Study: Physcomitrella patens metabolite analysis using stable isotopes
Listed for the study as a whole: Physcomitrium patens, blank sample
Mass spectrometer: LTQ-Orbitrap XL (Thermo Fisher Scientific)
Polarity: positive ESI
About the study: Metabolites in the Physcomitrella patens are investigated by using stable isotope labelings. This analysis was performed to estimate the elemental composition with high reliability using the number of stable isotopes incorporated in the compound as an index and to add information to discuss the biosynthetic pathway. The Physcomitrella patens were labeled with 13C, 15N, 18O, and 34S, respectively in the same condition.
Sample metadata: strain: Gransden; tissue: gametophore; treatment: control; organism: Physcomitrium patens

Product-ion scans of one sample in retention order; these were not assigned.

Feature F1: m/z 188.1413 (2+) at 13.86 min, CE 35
peak_mz = [58.1363, 59.1888, 60.2723, 72.1177, 107.0889, 108.1773, 126.1756, 127.0629, 135.2500, 136.1673, 141.3519, 168.1186, 210.2074, 211.2557, 217.1367, 218.1661, 232.2680, 233.2079, 234.1159, 260.1761, 274.1609, 302.2073, 303.1663, 304.3090, 305.1882, 316.2630, 317.1769, 318.3078];
abundance = [26, 26, 13, 3, 100, 8, 35, 3, 2, 1, 1, 1, 74, 9, 20, 8, 47, 5, 2, 3, 1, 73, 10, 9, 1, 37, 33, 7];

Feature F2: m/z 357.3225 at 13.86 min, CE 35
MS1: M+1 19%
peak_mz = [184.1433, 185.1553, 210.1844, 211.1446, 227.1491, 228.2868, 241.2453, 269.1561, 280.2317, 281.3455, 298.2466, 338.9756];
abundance = [2, 4, 9, 6, 6, 5, 97, 58, 3, 7, 100, 1];

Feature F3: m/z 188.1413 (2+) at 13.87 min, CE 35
peak_mz = [58.1838, 59.2062, 60.1856, 72.2327, 107.1186, 108.1359, 115.0453, 126.1502, 127.2137, 143.0052, 145.9895, 168.1976, 169.1156, 210.1560, 211.1890, 217.2141, 218.1385, 232.1768, 233.2617, 234.3149, 260.1333, 274.2416, 302.1985, 303.2426, 304.2932, 316.2334, 317.1817, 318.2447];
abundance = [26, 29, 13, 3, 100, 9, 2, 36, 2, 3, 9, 4, 2, 77, 10, 21, 6, 45, 7, 2, 3, 3, 73, 15, 8, 37, 29, 9];

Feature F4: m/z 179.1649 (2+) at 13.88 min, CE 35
peak_mz = [55.1781, 72.1925, 149.6396, 170.6878, 241.2498, 269.1294, 286.2599, 340.3207];
abundance = [2, 1, 9, 100, 3, 14, 12, 1];

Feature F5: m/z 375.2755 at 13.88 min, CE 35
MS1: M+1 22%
peak_mz = [232.1927, 260.1341, 288.3109, 316.1702];
abundance = [1, 44, 16, 100];

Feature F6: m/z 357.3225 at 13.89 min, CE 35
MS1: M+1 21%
peak_mz = [126.0651, 182.1093, 202.2443, 210.1701, 211.1876, 227.2084, 228.2332, 241.2848, 269.1644, 280.3066, 281.2131, 298.2414];
abundance = [2, 9, 3, 8, 6, 5, 4, 88, 58, 2, 7, 100];

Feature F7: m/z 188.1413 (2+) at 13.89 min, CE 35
peak_mz = [58.1721, 59.2151, 60.2363, 72.1871, 107.0891, 108.2091, 126.1280, 127.1701, 147.1931, 158.8520, 167.9522, 193.0803, 210.1528, 211.3019, 217.2239, 218.0997, 232.1565, 233.1456, 234.2460, 260.2390, 274.2305, 302.1707, 303.2474, 304.2948, 316.2095, 317.1928, 318.2697, 319.2572];
abundance = [23, 26, 10, 2, 100, 7, 37, 2, 1, 1, 1, 2, 75, 12, 22, 6, 45, 7, 2, 3, 4, 71, 11, 8, 35, 31, 9, 1];

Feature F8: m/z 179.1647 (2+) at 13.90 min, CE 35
peak_mz = [55.1558, 72.1720, 149.7733, 170.8118, 171.7368, 173.1163, 241.2269, 269.1787, 270.2204, 286.2761, 287.3065, 340.2638];
abundance = [2, 2, 12, 100, 3, 1, 3, 16, 3, 13, 2, 1];

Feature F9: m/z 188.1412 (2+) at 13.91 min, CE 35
peak_mz = [58.1807, 59.1758, 60.1794, 72.1949, 107.1142, 108.1393, 126.2143, 127.2446, 136.2012, 141.3664, 193.1985, 210.1936, 211.2868, 217.2084, 218.1125, 232.1341, 233.2599, 234.2797, 260.2111, 273.6851, 274.3275, 302.2411, 303.3214, 304.2935, 316.2720, 317.2300, 318.1610];
abundance = [24, 25, 11, 3, 100, 3, 37, 1, 1, 2, 1, 72, 6, 21, 5, 47, 3, 2, 4, 1, 5, 65, 8, 7, 36, 26, 6];

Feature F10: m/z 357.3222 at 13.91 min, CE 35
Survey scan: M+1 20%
peak_mz = [114.1566, 184.2122, 209.2432, 210.1068, 211.1589, 212.1597, 227.1804, 228.2391, 241.2425, 269.1382, 280.2338, 281.1835, 298.2090];
abundance = [21, 2, 3, 8, 7, 6, 6, 3, 100, 63, 2, 8, 97];

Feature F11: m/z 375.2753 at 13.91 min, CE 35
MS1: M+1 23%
peak_mz = [232.2213, 260.1874, 288.2514, 316.1936];
abundance = [1, 41, 14, 100];

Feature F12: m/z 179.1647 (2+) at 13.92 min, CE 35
peak_mz = [55.2436, 72.1522, 149.7851, 170.7738, 241.2930, 269.1614, 270.1382, 286.2993, 287.2932, 340.3271];
abundance = [1, 1, 9, 100, 2, 13, 2, 10, 2, 1];
